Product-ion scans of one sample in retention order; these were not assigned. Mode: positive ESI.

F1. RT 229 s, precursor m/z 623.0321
• 393.963 [166]
• 413.969 [117]
• 415.965 [89]
• 455.981 [152]
• 475.990 [161]
• 477.985 [301]
• 540.004 [796]
• 541.006 [91]
• 558.013 [250]
• 623.032 [999]

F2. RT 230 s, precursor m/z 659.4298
• 325.201 [141]
• 326.206 [43]
• 327.219 [54]
• 339.180 [202]
• 341.198 [999]
• 342.202 [179]
• 343.214 [398]
• 344.216 [63]
• 345.228 [119]
• 357.194 [121]

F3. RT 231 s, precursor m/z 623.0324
• 393.962 [185]
• 413.970 [102]
• 415.966 [88]
• 455.982 [148]
• 475.988 [175]
• 477.984 [286]
• 540.003 [824]
• 541.005 [88]
• 558.014 [252]
• 623.031 [999]

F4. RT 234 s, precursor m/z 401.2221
• 119.054 [24]
• 121.069 [25]
• 279.112 [23]
• 339.180 [44]
• 341.198 [213]
• 342.200 [61]
• 343.214 [82]
• 381.195 [70]
• 399.206 [228]
• 401.222 [999]

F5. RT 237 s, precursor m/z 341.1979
• 93.038 [13]
• 95.052 [13]
• 105.036 [18]
• 107.051 [18]
• 121.070 [15]
• 133.034 [15]
• 133.072 [33]
• 147.086 [20]
• 339.181 [60]
• 341.198 [999]

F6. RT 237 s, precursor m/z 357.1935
• 107.052 [79]
• 119.055 [77]
• 133.072 [76]
• 145.074 [99]
• 159.094 [89]
• 187.087 [71]
• 197.111 [74]
• 325.164 [119]
• 355.178 [265]
• 357.194 [999]

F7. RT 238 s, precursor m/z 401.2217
• 105.037 [77]
• 107.052 [66]
• 115.928 [65]
• 123.051 [68]
• 133.071 [55]
• 339.183 [222]
• 341.200 [542]
• 343.214 [235]
• 399.205 [535]
• 401.221 [999]

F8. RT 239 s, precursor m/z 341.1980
• 93.034 [27]
• 105.037 [33]
• 109.072 [39]
• 131.057 [36]
• 133.072 [24]
• 145.075 [49]
• 159.091 [42]
• 285.205 [27]
• 339.180 [138]
• 341.198 [999]

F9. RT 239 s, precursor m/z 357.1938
• 129.041 [52]
• 133.071 [51]
• 143.059 [52]
• 145.074 [103]
• 157.075 [69]
• 159.092 [79]
• 247.113 [118]
• 355.177 [226]
• 355.212 [63]
• 357.194 [999]

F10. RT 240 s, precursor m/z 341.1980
• 95.051 [41]
• 105.035 [29]
• 117.040 [32]
• 119.059 [35]
• 121.072 [33]
• 131.056 [25]
• 133.075 [21]
• 143.055 [22]
• 339.180 [72]
• 341.198 [999]

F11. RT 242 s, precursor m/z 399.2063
• 119.055 [117]
• 157.075 [141]
• 159.091 [97]
• 161.069 [97]
• 175.087 [85]
• 313.165 [86]
• 339.182 [996]
• 340.186 [188]
• 341.194 [188]
• 399.207 [999]

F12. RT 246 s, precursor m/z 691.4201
• 161.032 [64]
• 161.069 [101]
• 187.087 [95]
• 325.166 [121]
• 339.182 [80]
• 340.190 [139]
• 357.194 [999]
• 358.197 [211]
• 359.206 [80]
• 521.285 [61]

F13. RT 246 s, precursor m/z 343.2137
• 119.056 [53]
• 133.070 [54]
• 135.052 [51]
• 145.073 [73]
• 147.089 [58]
• 155.060 [57]
• 157.075 [65]
• 159.092 [98]
• 341.198 [571]
• 343.214 [999]

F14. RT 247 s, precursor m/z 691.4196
• 313.164 [304]
• 339.182 [193]
• 341.196 [247]
• 355.179 [279]
• 357.194 [999]
• 358.197 [208]
• 359.210 [611]
• 371.208 [176]
• 373.189 [277]
• 375.207 [171]

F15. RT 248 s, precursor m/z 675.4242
• 313.165 [260]
• 339.183 [421]
• 340.188 [191]
• 341.199 [698]
• 342.202 [148]
• 343.213 [432]
• 355.178 [208]
• 357.193 [999]
• 358.198 [165]
• 359.209 [588]

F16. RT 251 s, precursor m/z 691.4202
• 161.068 [63]
• 187.086 [74]
• 313.165 [217]
• 339.184 [63]
• 341.197 [90]
• 355.178 [187]
• 355.213 [77]
• 357.193 [999]
• 358.197 [181]
• 359.209 [388]

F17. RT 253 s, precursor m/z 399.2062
• 105.039 [103]
• 109.032 [127]
• 131.058 [136]
• 137.068 [128]
• 145.074 [106]
• 171.092 [102]
• 339.182 [999]
• 340.186 [211]
• 341.197 [786]
• 399.207 [878]

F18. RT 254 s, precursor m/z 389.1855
• 105.038 [101]
• 133.072 [97]
• 169.079 [118]
• 185.074 [90]
• 313.164 [89]
• 341.164 [145]
• 360.183 [86]
• 387.171 [129]
• 387.206 [319]
• 389.186 [999]

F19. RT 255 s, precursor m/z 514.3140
• 166.058 [42]
• 379.269 [54]
• 390.290 [328]
• 391.293 [119]
• 434.320 [54]
• 450.314 [807]
• 451.318 [225]
• 454.291 [139]
• 455.293 [42]
• 514.313 [999]

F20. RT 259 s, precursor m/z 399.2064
• 93.035 [78]
• 105.039 [75]
• 119.055 [96]
• 197.027 [84]
• 231.050 [90]
• 339.182 [317]
• 340.187 [79]
• 341.198 [674]
• 342.200 [131]
• 399.206 [999]

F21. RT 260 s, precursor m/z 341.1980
• 105.038 [46]
• 107.053 [41]
• 119.057 [30]
• 131.058 [31]
• 133.072 [28]
• 166.099 [43]
• 169.078 [27]
• 188.073 [41]
• 339.181 [85]
• 341.198 [999]

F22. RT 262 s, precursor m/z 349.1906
• 81.033 [174]
• 107.054 [147]
• 109.033 [173]
• 109.070 [169]
• 123.088 [256]
• 133.073 [310]
• 151.085 [999]
• 161.071 [253]
• 179.084 [183]
• 299.149 [131]

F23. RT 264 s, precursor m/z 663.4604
• 339.182 [239]
• 340.185 [141]
• 341.198 [320]
• 342.199 [68]
• 343.213 [999]
• 344.216 [289]
• 345.229 [860]
• 346.233 [167]

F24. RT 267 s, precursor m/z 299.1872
• 105.037 [586]
• 119.055 [754]
• 131.056 [535]
• 133.074 [555]
• 143.058 [618]
• 145.074 [999]
• 157.077 [526]
• 159.091 [574]
• 171.093 [851]
• 183.095 [549]

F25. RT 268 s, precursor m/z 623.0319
• 393.963 [156]
• 413.970 [125]
• 415.965 [103]
• 455.983 [149]
• 475.990 [155]
• 477.985 [313]
• 540.003 [829]
• 541.006 [94]
• 558.014 [299]
• 623.032 [999]

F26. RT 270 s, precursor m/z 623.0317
• 331.942 [95]
• 393.962 [162]
• 413.969 [118]
• 415.966 [110]
• 455.983 [141]
• 475.990 [172]
• 477.985 [275]
• 540.004 [810]
• 558.014 [230]
• 623.032 [999]

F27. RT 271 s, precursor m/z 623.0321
• 393.963 [229]
• 413.969 [114]
• 415.965 [127]
• 455.981 [181]
• 475.989 [211]
• 477.984 [317]
• 540.004 [903]
• 541.009 [105]
• 558.015 [305]
• 623.032 [999]

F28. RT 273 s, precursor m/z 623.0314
• 331.942 [104]
• 393.964 [193]
• 413.969 [126]
• 415.966 [109]
• 455.981 [151]
• 475.988 [174]
• 477.985 [307]
• 540.003 [909]
• 558.015 [273]
• 623.032 [999]

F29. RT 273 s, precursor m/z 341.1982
• 91.019 [69]
• 105.037 [75]
• 107.054 [67]
• 110.028 [67]
• 121.072 [66]
• 131.057 [78]
• 133.072 [78]
• 157.078 [80]
• 339.181 [761]
• 341.197 [999]

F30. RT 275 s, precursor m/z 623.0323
• 393.963 [181]
• 413.969 [111]
• 415.965 [111]
• 455.981 [157]
• 475.990 [162]
• 477.985 [311]
• 540.004 [810]
• 541.006 [92]
• 558.013 [254]
• 623.031 [999]

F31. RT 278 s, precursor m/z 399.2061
• 107.054 [29]
• 119.055 [29]
• 121.070 [27]
• 131.057 [29]
• 339.182 [644]
• 340.184 [75]
• 341.198 [177]
• 342.201 [29]
• 397.188 [67]
• 399.206 [999]

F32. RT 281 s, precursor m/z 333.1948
• 137.068 [105]
• 149.070 [131]
• 165.066 [999]
• 166.070 [85]
• 177.067 [105]
• 189.069 [114]
• 191.085 [66]
• 203.086 [342]
• 205.101 [68]
• 283.155 [73]

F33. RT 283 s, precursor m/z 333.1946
• 109.069 [78]
• 137.068 [123]
• 149.069 [155]
• 165.066 [999]
• 166.069 [67]
• 177.068 [129]
• 189.069 [133]
• 191.084 [81]
• 203.086 [330]
• 205.101 [76]

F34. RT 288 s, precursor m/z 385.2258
• 105.037 [96]
• 107.053 [123]
• 133.073 [100]
• 145.075 [117]
• 159.090 [105]
• 161.109 [90]
• 323.184 [195]
• 325.202 [342]
• 383.212 [128]
• 385.227 [999]

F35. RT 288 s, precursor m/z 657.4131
• 339.183 [187]
• 340.185 [44]
• 341.198 [999]
• 342.202 [201]
• 343.213 [188]

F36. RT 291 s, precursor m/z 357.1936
• 131.056 [222]
• 133.072 [290]
• 147.090 [245]
• 149.069 [203]
• 161.108 [265]
• 171.093 [207]
• 173.111 [170]
• 229.103 [276]
• 355.178 [999]
• 357.192 [749]

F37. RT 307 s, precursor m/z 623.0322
• 331.943 [90]
• 393.962 [166]
• 413.968 [101]
• 415.966 [101]
• 455.982 [155]
• 475.989 [154]
• 477.984 [288]
• 540.003 [784]
• 558.015 [256]
• 623.032 [999]

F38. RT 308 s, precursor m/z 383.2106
• 105.038 [64]
• 107.054 [73]
• 119.056 [116]
• 133.072 [70]
• 145.074 [75]
• 157.074 [51]
• 159.091 [68]
• 323.187 [288]
• 325.202 [110]
• 383.210 [999]

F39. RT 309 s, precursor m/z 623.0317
• 393.962 [168]
• 413.971 [105]
• 415.965 [111]
• 455.983 [140]
• 475.988 [160]
• 477.985 [292]
• 540.004 [789]
• 541.005 [96]
• 558.017 [276]
• 623.033 [999]

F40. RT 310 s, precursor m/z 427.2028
• 367.178 [999]
• 368.182 [203]
• 427.203 [650]

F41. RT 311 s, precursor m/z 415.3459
• 70.027 [249]
• 115.056 [999]
• 116.040 [401]
• 116.058 [84]
• 133.069 [97]
• 141.039 [63]
• 361.314 [60]
• 379.323 [69]
• 380.308 [79]
• 398.321 [101]

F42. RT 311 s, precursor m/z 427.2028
• 367.178 [919]
• 368.182 [158]
• 369.184 [37]
• 427.202 [999]

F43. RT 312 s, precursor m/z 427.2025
• 367.178 [954]
• 368.182 [197]
• 427.202 [999]

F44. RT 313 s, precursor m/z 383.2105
• 93.035 [41]
• 105.038 [68]
• 119.055 [68]
• 133.073 [127]
• 135.088 [58]
• 145.075 [41]
• 159.091 [56]
• 323.186 [405]
• 324.189 [52]
• 383.210 [999]

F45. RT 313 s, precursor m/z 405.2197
• 131.057 [448]
• 145.074 [425]
• 149.069 [463]
• 183.095 [653]
• 197.112 [402]
• 239.162 [999]
• 267.158 [744]
• 285.169 [501]
• 295.155 [791]
• 313.167 [406]

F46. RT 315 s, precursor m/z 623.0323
• 393.963 [138]
• 413.970 [95]
• 415.966 [84]
• 455.982 [141]
• 475.989 [137]
• 477.984 [272]
• 540.004 [757]
• 541.008 [99]
• 558.015 [212]
• 623.032 [999]

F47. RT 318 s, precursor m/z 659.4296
• 323.187 [50]
• 327.217 [73]
• 339.181 [211]
• 340.185 [47]
• 341.198 [999]
• 342.202 [193]
• 343.214 [890]
• 344.216 [145]
• 355.179 [58]

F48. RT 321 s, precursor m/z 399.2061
• 337.166 [43]
• 339.182 [238]
• 340.185 [47]
• 341.195 [21]
• 397.189 [112]
• 399.206 [999]

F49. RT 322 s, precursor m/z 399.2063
• 159.091 [12]
• 339.183 [266]
• 340.184 [41]
• 341.192 [13]
• 397.191 [21]
• 399.206 [999]

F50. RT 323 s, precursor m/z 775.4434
• 383.211 [43]
• 385.225 [198]
• 386.230 [46]
• 397.193 [53]
• 399.206 [999]
• 400.211 [260]
• 401.217 [69]

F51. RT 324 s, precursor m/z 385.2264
• 105.037 [25]
• 107.054 [18]
• 119.056 [25]
• 133.073 [31]
• 135.089 [18]
• 159.091 [16]
• 323.186 [60]
• 325.202 [55]
• 383.211 [145]
• 385.226 [999]

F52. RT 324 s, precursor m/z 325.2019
• 93.035 [74]
• 105.039 [106]
• 107.054 [94]
• 119.054 [108]
• 133.073 [84]
• 143.058 [82]
• 157.075 [96]
• 161.108 [79]
• 171.095 [73]
• 325.202 [999]

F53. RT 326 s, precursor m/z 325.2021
• 81.033 [23]
• 93.036 [27]
• 105.037 [21]
• 107.055 [31]
• 117.040 [26]
• 121.070 [22]
• 133.073 [21]
• 145.075 [34]
• 157.076 [28]
• 325.202 [999]

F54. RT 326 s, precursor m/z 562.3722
• 104.075 [650]
• 132.073 [180]
• 361.189 [27]
• 375.184 [26]
• 405.190 [44]
• 411.214 [28]
• 562.371 [999]

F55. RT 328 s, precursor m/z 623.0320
• 393.963 [187]
• 413.969 [116]
• 415.966 [99]
• 455.983 [154]
• 475.990 [165]
• 477.984 [328]
• 540.004 [863]
• 541.005 [104]
• 558.014 [271]
• 623.031 [999]

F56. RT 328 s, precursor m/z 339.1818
• 97.031 [19]
• 98.942 [23]
• 107.053 [23]
• 119.053 [25]
• 131.057 [34]
• 145.077 [21]
• 165.003 [24]
• 299.195 [19]
• 337.169 [46]
• 339.183 [999]

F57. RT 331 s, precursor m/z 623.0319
• 325.202 [999]
• 393.963 [115]
• 413.970 [93]
• 415.965 [73]
• 455.982 [100]
• 475.989 [122]
• 477.985 [199]
• 540.004 [584]
• 558.015 [178]
• 623.032 [692]

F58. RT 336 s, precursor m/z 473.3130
• 313.188 [43]
• 322.194 [999]
• 322.695 [487]
• 323.197 [114]
• 331.199 [360]
• 331.701 [181]
• 332.202 [44]
• 341.168 [44]
• 359.180 [67]

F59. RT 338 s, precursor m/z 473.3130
• 322.193 [999]
• 322.695 [491]
• 323.197 [116]
• 331.199 [370]
• 331.700 [181]
• 332.202 [50]
• 341.169 [42]
• 359.179 [70]

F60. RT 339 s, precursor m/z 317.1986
• 105.038 [802]
• 119.055 [935]
• 131.057 [851]
• 133.073 [841]
• 143.058 [849]
• 145.074 [984]
• 147.090 [960]
• 157.075 [999]
• 161.071 [999]
• 317.198 [999]

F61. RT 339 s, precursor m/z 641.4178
• 325.202 [343]
• 326.206 [72]
• 339.182 [999]
• 340.186 [223]

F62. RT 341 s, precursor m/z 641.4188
• 325.202 [393]
• 326.206 [71]
• 339.182 [999]
• 340.185 [195]
• 341.194 [40]

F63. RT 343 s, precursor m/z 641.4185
• 323.186 [44]
• 325.203 [500]
• 326.206 [102]
• 327.217 [128]
• 329.233 [50]
• 339.182 [999]
• 340.185 [192]
• 341.196 [94]

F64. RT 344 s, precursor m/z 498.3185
• 152.043 [76]
• 363.279 [58]
• 374.295 [408]
• 375.297 [125]
• 418.322 [62]
• 434.318 [545]
• 435.322 [160]
• 438.296 [902]
• 439.298 [295]
• 498.318 [999]

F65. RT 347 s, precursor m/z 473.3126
• 313.188 [50]
• 322.193 [999]
• 322.695 [519]
• 323.197 [116]
• 331.199 [345]
• 331.701 [175]
• 332.202 [41]
• 341.168 [68]
• 359.180 [100]

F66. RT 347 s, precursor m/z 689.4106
• 341.168 [166]
• 359.180 [315]
• 360.183 [67]
• 383.210 [148]
• 384.214 [139]
• 385.224 [88]
• 387.176 [999]
• 388.180 [230]
• 405.187 [642]
• 406.190 [151]

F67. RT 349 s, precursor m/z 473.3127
• 313.188 [49]
• 322.194 [999]
• 322.695 [503]
• 323.197 [116]
• 331.199 [353]
• 331.701 [179]
• 341.168 [75]
• 359.180 [111]

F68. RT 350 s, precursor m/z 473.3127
• 313.187 [47]
• 314.195 [123]
• 322.194 [999]
• 322.695 [470]
• 323.199 [166]
• 331.199 [393]
• 331.701 [193]
• 332.202 [55]
• 341.168 [81]
• 359.180 [150]

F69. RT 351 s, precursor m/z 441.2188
• 107.054 [57]
• 135.089 [59]
• 145.075 [58]
• 171.093 [59]
• 321.169 [177]
• 359.178 [51]
• 381.195 [999]
• 382.199 [306]
• 383.206 [127]
• 441.217 [118]

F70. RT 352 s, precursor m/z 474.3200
• 314.196 [94]
• 322.194 [999]
• 322.695 [510]
• 323.200 [308]
• 323.702 [92]
• 331.198 [390]
• 331.701 [205]
• 332.204 [106]
• 341.167 [75]
• 359.180 [159]

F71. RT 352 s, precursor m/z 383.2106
• 93.035 [89]
• 109.070 [114]
• 119.055 [118]
• 137.068 [102]
• 145.074 [79]
• 159.091 [91]
• 323.186 [466]
• 324.190 [111]
• 325.200 [106]
• 383.210 [999]

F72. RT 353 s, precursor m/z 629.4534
• 325.202 [999]
• 326.206 [214]
• 327.218 [730]
• 328.221 [124]

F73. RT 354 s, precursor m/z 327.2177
• 105.038 [28]
• 107.054 [20]
• 119.055 [24]
• 121.071 [22]
• 133.073 [19]
• 145.074 [24]
• 159.090 [16]
• 269.213 [35]
• 325.202 [347]
• 327.218 [999]

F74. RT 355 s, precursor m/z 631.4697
• 325.202 [320]
• 326.205 [68]
• 327.218 [999]
• 328.222 [219]

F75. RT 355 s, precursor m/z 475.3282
• 181.083 [272]
• 198.088 [338]
• 322.193 [999]
• 322.696 [512]
• 323.201 [833]
• 323.703 [352]
• 324.207 [291]
• 331.200 [394]
• 343.184 [323]
• 359.179 [450]

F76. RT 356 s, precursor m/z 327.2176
• 93.035 [47]
• 105.037 [58]
• 109.070 [47]
• 112.961 [47]
• 119.054 [69]
• 121.071 [59]
• 161.106 [50]
• 171.093 [44]
• 325.202 [999]
• 327.217 [760]

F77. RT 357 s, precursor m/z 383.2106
• 107.053 [120]
• 121.071 [154]
• 145.073 [128]
• 157.074 [133]
• 163.086 [160]
• 323.187 [852]
• 324.190 [151]
• 325.203 [177]
• 341.195 [116]
• 383.211 [999]

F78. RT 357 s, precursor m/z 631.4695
• 325.202 [999]
• 326.206 [235]
• 327.218 [933]
• 328.221 [210]
• 329.228 [46]
• 343.183 [63]

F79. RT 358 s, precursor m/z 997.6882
• 371.181 [484]
• 387.176 [335]
• 389.191 [672]
• 390.194 [148]
• 405.187 [244]
• 407.203 [798]
• 408.207 [182]
• 425.214 [181]
• 693.442 [999]
• 694.445 [462]

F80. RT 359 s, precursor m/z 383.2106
• 105.038 [75]
• 119.055 [76]
• 133.072 [78]
• 145.074 [73]
• 147.091 [71]
• 157.076 [75]
• 323.185 [851]
• 324.190 [111]
• 325.201 [114]
• 383.210 [999]

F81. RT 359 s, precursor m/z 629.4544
• 325.202 [999]
• 326.205 [224]
• 327.218 [384]
• 328.221 [70]

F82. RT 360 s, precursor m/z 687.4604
• 323.185 [238]
• 324.190 [61]
• 325.202 [761]
• 326.205 [145]
• 327.217 [328]
• 328.221 [76]
• 383.211 [999]
• 384.214 [240]
• 385.223 [67]

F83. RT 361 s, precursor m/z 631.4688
• 325.202 [782]
• 326.205 [213]
• 327.218 [999]
• 328.221 [230]

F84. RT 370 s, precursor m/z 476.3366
• 172.077 [254]
• 181.083 [999]
• 190.089 [201]
• 223.099 [93]
• 323.201 [92]
• 324.209 [273]
• 324.710 [112]
• 343.185 [445]
• 359.180 [106]
• 361.196 [255]

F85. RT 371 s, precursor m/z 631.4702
• 325.202 [108]
• 327.218 [999]
• 328.221 [212]

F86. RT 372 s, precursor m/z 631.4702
• 325.202 [227]
• 326.206 [53]
• 327.218 [999]
• 328.221 [224]

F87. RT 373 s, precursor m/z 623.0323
• 331.943 [105]
• 393.962 [192]
• 413.971 [120]
• 455.981 [172]
• 475.989 [183]
• 477.986 [335]
• 540.004 [857]
• 541.007 [95]
• 558.015 [273]
• 623.032 [999]

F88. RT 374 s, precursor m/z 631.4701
• 325.202 [372]
• 326.205 [91]
• 327.218 [999]
• 328.222 [203]

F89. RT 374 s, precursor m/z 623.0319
• 393.962 [169]
• 413.969 [122]
• 415.965 [108]
• 455.981 [138]
• 475.989 [146]
• 477.985 [314]
• 540.004 [764]
• 541.005 [81]
• 558.016 [232]
• 623.032 [999]

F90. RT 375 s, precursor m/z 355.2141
• 98.943 [5]
• 107.053 [6]
• 117.038 [6]
• 143.057 [6]
• 161.107 [6]
• 181.077 [6]
• 213.146 [5]
• 353.198 [106]
• 355.214 [999]

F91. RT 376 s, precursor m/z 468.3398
• 98.952 [164]
• 154.984 [164]
• 172.998 [54]
• 294.301 [999]
• 295.306 [243]
• 312.313 [294]
• 327.313 [87]
• 392.284 [64]
• 425.296 [64]
• 466.321 [114]

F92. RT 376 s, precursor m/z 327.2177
• 93.036 [151]
• 105.037 [143]
• 107.053 [240]
• 121.071 [468]
• 145.073 [219]
• 147.089 [170]
• 149.070 [526]
• 159.090 [261]
• 325.203 [830]
• 327.219 [999]

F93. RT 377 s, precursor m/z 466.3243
• 154.985 [51]
• 294.302 [999]
• 295.305 [259]
• 312.313 [241]
• 313.317 [60]
• 392.284 [62]
• 448.312 [58]
• 466.324 [86]

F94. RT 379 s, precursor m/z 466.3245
• 154.984 [67]
• 294.302 [999]
• 295.305 [279]
• 312.313 [258]
• 313.318 [61]
• 392.285 [54]
• 448.315 [52]
• 466.323 [78]

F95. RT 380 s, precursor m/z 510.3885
• 86.061 [109]
• 104.075 [999]
• 105.078 [66]
• 124.970 [207]
• 184.051 [771]
• 185.054 [50]
• 510.389 [598]

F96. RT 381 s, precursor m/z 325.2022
• 95.051 [38]
• 105.037 [21]
• 109.069 [25]
• 119.055 [33]
• 121.071 [19]
• 123.086 [18]
• 135.089 [23]
• 143.060 [18]
• 184.052 [20]
• 325.202 [999]

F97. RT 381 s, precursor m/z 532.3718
• 86.061 [46]
• 104.075 [216]
• 146.955 [67]
• 473.295 [999]
• 474.300 [268]
• 475.303 [53]
• 532.372 [144]

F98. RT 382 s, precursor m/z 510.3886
• 86.061 [133]
• 104.074 [999]
• 105.078 [68]
• 124.970 [232]
• 184.051 [798]
• 185.055 [47]
• 510.389 [556]

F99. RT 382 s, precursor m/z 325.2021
• 93.036 [34]
• 107.052 [19]
• 147.089 [24]
• 157.073 [38]
• 159.094 [21]
• 161.107 [37]
• 185.109 [31]
• 227.156 [21]
• 323.188 [23]
• 325.202 [999]

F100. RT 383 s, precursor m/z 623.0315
• 325.203 [153]
• 393.962 [178]
• 413.971 [96]
• 415.964 [105]
• 455.982 [147]
• 475.988 [161]
• 477.985 [311]
• 540.004 [799]
• 558.015 [259]
• 623.031 [999]

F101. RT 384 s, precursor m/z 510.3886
• 86.061 [140]
• 104.075 [999]
• 105.078 [50]
• 124.971 [228]
• 166.040 [52]
• 184.051 [818]
• 185.054 [59]
• 510.389 [683]

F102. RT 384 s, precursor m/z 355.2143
• 131.057 [61]
• 133.070 [52]
• 145.072 [77]
• 148.036 [34]
• 159.010 [45]
• 159.093 [68]
• 199.128 [52]
• 209.124 [35]
• 353.197 [273]
• 355.214 [999]

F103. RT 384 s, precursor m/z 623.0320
• 393.962 [179]
• 413.970 [131]
• 415.965 [108]
• 455.982 [159]
• 475.989 [164]
• 477.983 [305]
• 540.004 [800]
• 541.007 [93]
• 558.016 [242]
• 623.032 [999]

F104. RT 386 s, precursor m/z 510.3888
• 86.061 [108]
• 104.074 [999]
• 105.078 [50]
• 124.970 [223]
• 166.038 [41]
• 184.051 [899]
• 185.053 [67]
• 508.373 [143]
• 510.389 [628]

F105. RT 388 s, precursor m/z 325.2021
• 105.037 [360]
• 107.053 [234]
• 119.055 [312]
• 159.091 [206]
• 161.107 [259]
• 185.111 [230]
• 199.127 [313]
• 286.239 [202]
• 323.187 [259]
• 325.201 [999]

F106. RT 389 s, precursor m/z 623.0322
• 393.961 [168]
• 413.970 [109]
• 415.966 [111]
• 455.980 [141]
• 475.987 [161]
• 477.984 [312]
• 540.004 [812]
• 541.006 [97]
• 558.014 [256]
• 623.031 [999]

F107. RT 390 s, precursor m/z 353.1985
• 105.038 [28]
• 109.070 [28]
• 121.073 [22]
• 160.098 [25]
• 183.092 [25]
• 247.913 [23]
• 281.198 [27]
• 317.225 [46]
• 351.219 [24]
• 353.198 [999]

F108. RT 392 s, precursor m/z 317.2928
• 71.047 [822]
• 75.007 [926]
• 85.066 [999]
• 93.021 [514]
• 105.038 [655]
• 107.054 [592]
• 119.054 [563]
• 133.073 [583]
• 145.075 [762]
• 255.195 [559]

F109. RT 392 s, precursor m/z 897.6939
• 75.006 [52]
• 93.021 [216]
• 299.281 [62]
• 317.293 [999]
• 318.297 [226]
• 395.309 [45]
• 471.325 [40]

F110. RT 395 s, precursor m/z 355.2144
• 91.018 [10]
• 93.035 [12]
• 105.038 [10]
• 131.057 [22]
• 143.056 [9]
• 171.095 [13]
• 195.082 [9]
• 204.090 [10]
• 353.200 [46]
• 355.214 [999]

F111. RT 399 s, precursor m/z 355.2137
• 310.334 [999]
• 311.336 [223]
• 353.199 [88]
• 355.215 [201]

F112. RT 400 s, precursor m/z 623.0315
• 393.961 [177]
• 413.969 [112]
• 415.964 [135]
• 455.981 [122]
• 475.989 [154]
• 477.985 [324]
• 540.003 [846]
• 541.007 [85]
• 558.014 [247]
• 623.031 [999]

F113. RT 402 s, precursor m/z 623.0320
• 331.942 [112]
• 393.963 [181]
• 413.971 [109]
• 415.966 [111]
• 455.983 [140]
• 475.990 [158]
• 477.985 [315]
• 540.004 [875]
• 558.014 [279]
• 623.032 [999]

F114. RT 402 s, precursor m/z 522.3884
• 86.061 [208]
• 104.075 [689]
• 124.971 [244]
• 181.004 [241]
• 184.051 [941]
• 185.054 [60]
• 240.081 [324]
• 519.260 [92]
• 520.255 [46]
• 522.388 [999]

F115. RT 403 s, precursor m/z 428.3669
• 84.993 [985]
• 85.997 [57]
• 144.075 [185]
• 267.253 [51]
• 369.291 [210]
• 428.366 [999]

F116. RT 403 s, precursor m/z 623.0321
• 393.963 [177]
• 413.970 [106]
• 415.966 [113]
• 455.982 [164]
• 475.988 [163]
• 477.985 [308]
• 540.004 [795]
• 541.005 [107]
• 558.015 [264]
• 623.032 [999]

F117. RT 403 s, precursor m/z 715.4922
• 184.050 [105]
• 309.206 [300]
• 325.262 [66]
• 367.215 [999]
• 368.219 [326]
• 369.230 [610]
• 370.235 [124]
• 399.207 [156]
• 413.227 [69]
• 713.407 [57]

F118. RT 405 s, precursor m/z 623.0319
• 393.962 [174]
• 413.968 [109]
• 415.965 [102]
• 455.982 [165]
• 475.988 [173]
• 477.984 [306]
• 540.003 [831]
• 541.005 [84]
• 558.015 [281]
• 623.032 [999]

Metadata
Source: Sarcophyton glaucum
Instrument: maXis
Extract: dichloromethane-methanol (1:1)
Genotype: clade F
Latitude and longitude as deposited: 6.98 N, 134.22 E
Method: C18 reverse phase, ESI positive, maXis
Material: soft coral tissue, dried
Study: Sarcophyton coral samples from Palau
Accession: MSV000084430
